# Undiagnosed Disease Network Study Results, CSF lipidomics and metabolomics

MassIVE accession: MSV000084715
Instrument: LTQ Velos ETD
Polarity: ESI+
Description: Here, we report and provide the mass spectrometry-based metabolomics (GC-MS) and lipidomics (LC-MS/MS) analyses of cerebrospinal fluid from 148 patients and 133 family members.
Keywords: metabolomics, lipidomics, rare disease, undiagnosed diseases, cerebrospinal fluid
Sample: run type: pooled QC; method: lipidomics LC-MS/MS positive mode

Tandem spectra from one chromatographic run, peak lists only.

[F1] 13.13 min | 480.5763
(120.081 13) / (121.087 80) / (163.076 3) / (180.102 4) / (181.108 100)

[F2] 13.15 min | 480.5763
(120.075 5) / (121.088 25) / (180.162 4) / (181.114 100) / (421.270 6) / (449.552 4) / (462.322 7) / (463.378 8)

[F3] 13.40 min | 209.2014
(139.075 17) / (149.045 75) / (151.125 8) / (152.190 17) / (153.158 6) / (163.163 9) / (167.115 61) / (181.160 8) / (191.207 100) / (192.236 9)

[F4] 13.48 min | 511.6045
(311.285 31) / (421.344 16) / (423.238 22) / (451.371 58) / (452.325 18) / (453.216 53) / (465.163 16) / (475.298 22) / (493.445 100) / (494.395 82)

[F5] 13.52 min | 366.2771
(89.050 5) / (120.978 100) / (211.181 29) / (229.221 14)

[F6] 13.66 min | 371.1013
(149.045 6) / (266.999 59) / (268.979 4) / (281.052 10) / (285.010 100) / (299.062 6) / (339.039 4) / (355.070 79)

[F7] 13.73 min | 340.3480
(213.253 3) / (227.266 3) / (255.317 4) / (269.314 4) / (283.337 3) / (304.364 55) / (305.342 18) / (322.376 100) / (323.338 32)

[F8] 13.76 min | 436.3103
(98.975 4) / (376.289 100) / (394.300 18) / (436.311 85)

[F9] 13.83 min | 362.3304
(116.053 3) / (161.003 2) / (182.792 2) / (275.063 2) / (362.332 100)

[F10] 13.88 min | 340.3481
(284.287 4) / (303.323 4) / (304.347 12) / (305.328 48) / (322.351 26) / (323.322 100) / (340.352 41)

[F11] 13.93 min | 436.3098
(98.975 4) / (376.289 100) / (394.299 18) / (436.310 82)

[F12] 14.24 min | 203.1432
(68.911 8) / (109.065 8) / (111.022 7) / (119.146 7) / (133.012 14) / (143.176 100) / (157.198 16) / (159.185 7) / (185.215 50) / (188.232 15)

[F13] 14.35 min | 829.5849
(203.218 7) / (219.141 100) / (611.219 5) / (728.611 3) / (744.425 14) / (749.739 5) / (769.354 11) / (771.353 4) / (785.697 3) / (811.600 3)

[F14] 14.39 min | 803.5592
(203.181 6) / (219.143 100) / (220.132 84) / (221.136 21) / (561.499 5) / (562.327 5) / (729.712 7) / (730.584 9) / (785.243 16) / (786.468 93)

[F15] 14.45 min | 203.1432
(131.133 6) / (143.117 100) / (143.922 7) / (145.035 3) / (150.147 5) / (159.188 8) / (161.128 31) / (161.995 5) / (175.189 24) / (185.198 19)

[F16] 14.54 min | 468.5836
(102.913 25) / (128.094 25) / (133.086 41) / (135.077 90) / (204.806 25) / (227.193 28) / (282.706 27) / (329.173 100) / (376.099 29) / (386.670 27)

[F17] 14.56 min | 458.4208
(156.192 7) / (174.162 60) / (325.322 100) / (440.367 12) / (441.283 6)

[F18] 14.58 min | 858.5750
(774.095 72) / (798.642 66) / (799.703 68) / (800.807 47) / (802.466 50) / (814.422 40) / (815.371 43) / (839.243 85) / (840.470 83) / (841.365 100)

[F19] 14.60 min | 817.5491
(203.103 8) / (219.105 100) / (632.401 11) / (687.403 8) / (688.360 23) / (743.803 21) / (744.442 62) / (757.241 7) / (799.467 7) / (800.608 21)

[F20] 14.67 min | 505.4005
(407.388 49) / (420.991 14) / (445.280 23) / (447.166 14) / (461.013 16) / (468.998 10) / (487.331 53) / (488.347 41) / (496.827 100) / (497.477 59)

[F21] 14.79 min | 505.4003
(385.210 11) / (421.079 13) / (431.291 10) / (445.225 26) / (447.155 14) / (469.202 18) / (487.382 33) / (488.386 41) / (496.859 100) / (497.488 20)

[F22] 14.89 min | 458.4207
(156.149 7) / (174.147 38) / (325.348 100) / (440.399 10) / (441.307 6)

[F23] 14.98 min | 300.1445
(95.107 6) / (183.180 4) / (200.020 5) / (212.165 11) / (225.151 5) / (240.163 5) / (254.215 8) / (256.180 4) / (259.056 5) / (283.258 100)

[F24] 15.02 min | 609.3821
(283.176 21) / (363.208 20) / (419.295 69) / (475.340 83) / (479.275 19) / (549.246 31) / (550.682 23) / (591.412 45) / (592.427 28) / (609.379 100)

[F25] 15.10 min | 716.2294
(223.064 12) / (237.080 51) / (281.051 18) / (285.010 12) / (299.062 12) / (341.018 34) / (355.070 100) / (359.029 25) / (371.102 11) / (429.089 30)

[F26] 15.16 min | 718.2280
(357.111 10) / (371.095 11) / (373.107 12) / (429.011 18) / (430.151 15) / (431.038 37) / (446.094 13) / (447.171 21) / (669.025 100) / (683.217 37)

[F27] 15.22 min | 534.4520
(447.438 25) / (449.068 43) / (453.104 24) / (474.185 51) / (475.196 36) / (489.827 32) / (499.312 37) / (516.360 100) / (517.305 90) / (525.294 24)

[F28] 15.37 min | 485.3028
(353.200 23) / (359.120 35) / (397.288 23) / (411.226 24) / (425.040 80) / (426.369 21) / (427.209 52) / (467.372 100) / (468.316 42) / (477.020 32)

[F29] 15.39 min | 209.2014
(100.123 8) / (121.010 4) / (139.161 22) / (148.994 52) / (152.162 13) / (153.129 5) / (163.134 7) / (167.015 43) / (191.073 100) / (192.171 5)

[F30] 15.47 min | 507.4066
(173.951 28) / (225.006 16) / (240.936 44) / (243.017 30) / (282.975 21) / (357.147 27) / (424.980 16) / (447.152 24) / (488.950 100) / (489.952 26)

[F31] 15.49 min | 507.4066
(421.847 15) / (423.103 15) / (447.177 60) / (448.295 48) / (449.280 16) / (462.183 13) / (471.153 22) / (489.341 100) / (490.249 13) / (498.746 26)

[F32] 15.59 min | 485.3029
(353.202 25) / (359.220 24) / (397.246 34) / (425.277 72) / (427.325 37) / (441.310 21) / (449.230 22) / (467.179 100) / (468.265 37) / (477.124 21)

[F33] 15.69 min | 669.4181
(283.325 13) / (335.198 11) / (465.115 13) / (539.281 19) / (548.192 17) / (595.220 10) / (609.259 14) / (611.286 100) / (613.313 12) / (651.386 48)

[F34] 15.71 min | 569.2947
(401.107 19) / (457.170 100) / (513.233 15)

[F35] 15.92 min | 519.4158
(431.182 26) / (434.193 15) / (435.225 18) / (459.182 36) / (461.167 37) / (483.311 22) / (501.320 100) / (502.373 57) / (511.171 13) / (513.401 29)

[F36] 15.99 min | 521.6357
(141.161 6) / (185.041 19) / (461.263 3) / (463.265 4) / (503.478 11) / (504.607 100)

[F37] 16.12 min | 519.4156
(371.058 12) / (435.147 16) / (459.173 40) / (461.263 60) / (477.374 14) / (483.266 12) / (501.342 100) / (502.248 39) / (510.904 19) / (513.664 13)

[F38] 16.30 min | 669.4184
(101.006 7) / (112.854 6) / (282.845 6) / (387.093 10) / (499.241 100) / (500.243 23) / (555.302 79) / (556.307 27) / (611.364 26)

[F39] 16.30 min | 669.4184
(497.058 4) / (539.209 4) / (584.242 5) / (609.220 12) / (611.279 100) / (613.156 5) / (633.099 4) / (650.569 7) / (651.417 9) / (663.494 5)

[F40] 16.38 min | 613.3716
(444.181 7) / (445.185 9) / (499.241 6) / (500.244 47) / (501.247 100) / (556.307 6) / (557.309 25)

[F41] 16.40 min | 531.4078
(273.235 40) / (291.201 31) / (345.202 100) / (346.038 7) / (513.347 38) / (514.324 4)

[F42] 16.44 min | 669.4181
(307.097 12) / (401.699 17) / (411.208 19) / (525.909 19) / (539.244 21) / (595.442 14) / (611.322 100) / (611.943 13) / (651.353 25) / (660.627 13)

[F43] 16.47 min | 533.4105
(273.223 14) / (274.253 20) / (275.197 39) / (292.182 13) / (293.264 32) / (345.240 17) / (346.244 38) / (347.229 100) / (514.783 12) / (515.470 79)

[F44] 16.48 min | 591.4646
(309.161 5) / (385.209 6) / (506.001 5) / (530.890 8) / (531.552 6) / (532.493 10) / (533.405 35) / (573.360 100) / (574.414 67) / (591.463 46)

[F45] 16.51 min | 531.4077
(111.107 10) / (167.153 5) / (185.176 4) / (273.154 43) / (291.151 33) / (345.190 100) / (345.793 3) / (513.342 58)

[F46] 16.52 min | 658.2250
(163.061 7) / (237.080 100) / (238.081 29) / (239.076 40) / (311.099 6) / (313.096 4)

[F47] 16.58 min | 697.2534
(401.189 41) / (612.051 64) / (613.053 29) / (637.142 100) / (639.304 61) / (651.776 31) / (653.212 39) / (678.542 49) / (679.447 87) / (680.422 74)

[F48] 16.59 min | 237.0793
(104.027 62) / (105.071 11) / (123.067 9) / (177.111 14) / (179.084 25) / (191.177 17) / (195.122 12) / (209.008 7) / (219.130 100) / (220.089 16)

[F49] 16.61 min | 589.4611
(270.200 7) / (459.371 15) / (469.263 7) / (471.303 13) / (529.204 18) / (531.282 100) / (532.313 9) / (570.691 13) / (571.467 31) / (572.512 10)

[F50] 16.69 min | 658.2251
(163.061 8) / (237.080 100) / (238.080 31) / (239.076 41) / (311.098 5) / (313.096 4)

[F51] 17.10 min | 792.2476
(184.071 12) / (373.137 10) / (429.051 9) / (431.164 14) / (503.145 12) / (504.228 14) / (505.138 27) / (742.214 16) / (743.178 100) / (757.380 20)

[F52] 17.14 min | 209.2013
(139.082 33) / (149.015 73) / (151.149 10) / (152.130 17) / (153.194 7) / (163.081 8) / (166.951 52) / (182.162 45) / (191.103 100) / (192.176 10)

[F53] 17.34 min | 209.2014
(135.116 5) / (149.049 72) / (151.126 9) / (153.102 14) / (163.133 6) / (167.127 45) / (173.213 4) / (182.193 53) / (191.089 100) / (192.199 8)

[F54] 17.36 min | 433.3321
(85.086 45) / (127.088 70) / (141.109 70) / (149.059 18) / (275.088 91) / (289.074 100) / (293.229 19) / (307.206 21) / (415.301 18) / (416.271 18)

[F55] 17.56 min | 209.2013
(135.115 7) / (149.060 69) / (151.141 6) / (153.167 12) / (163.187 11) / (165.114 5) / (167.080 39) / (181.036 5) / (191.085 100) / (192.240 11)

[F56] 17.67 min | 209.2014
(100.099 16) / (124.095 6) / (149.023 69) / (152.196 17) / (153.099 11) / (167.038 48) / (181.196 6) / (182.193 44) / (191.029 100) / (192.186 11)

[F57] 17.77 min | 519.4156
(389.301 15) / (419.284 18) / (445.262 15) / (459.262 29) / (461.239 44) / (475.187 16) / (483.196 27) / (501.411 100) / (502.373 35) / (513.559 25)

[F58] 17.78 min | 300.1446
(126.069 1) / (212.175 1) / (237.278 1) / (240.240 3) / (241.034 2) / (254.255 1) / (282.124 6) / (283.150 17) / (283.823 1) / (300.143 100)

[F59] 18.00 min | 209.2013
(123.119 4) / (124.144 5) / (139.151 26) / (149.058 70) / (163.160 8) / (165.078 4) / (167.036 48) / (191.115 100)

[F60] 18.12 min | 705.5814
(184.074 100) / (185.077 26) / (186.078 10)
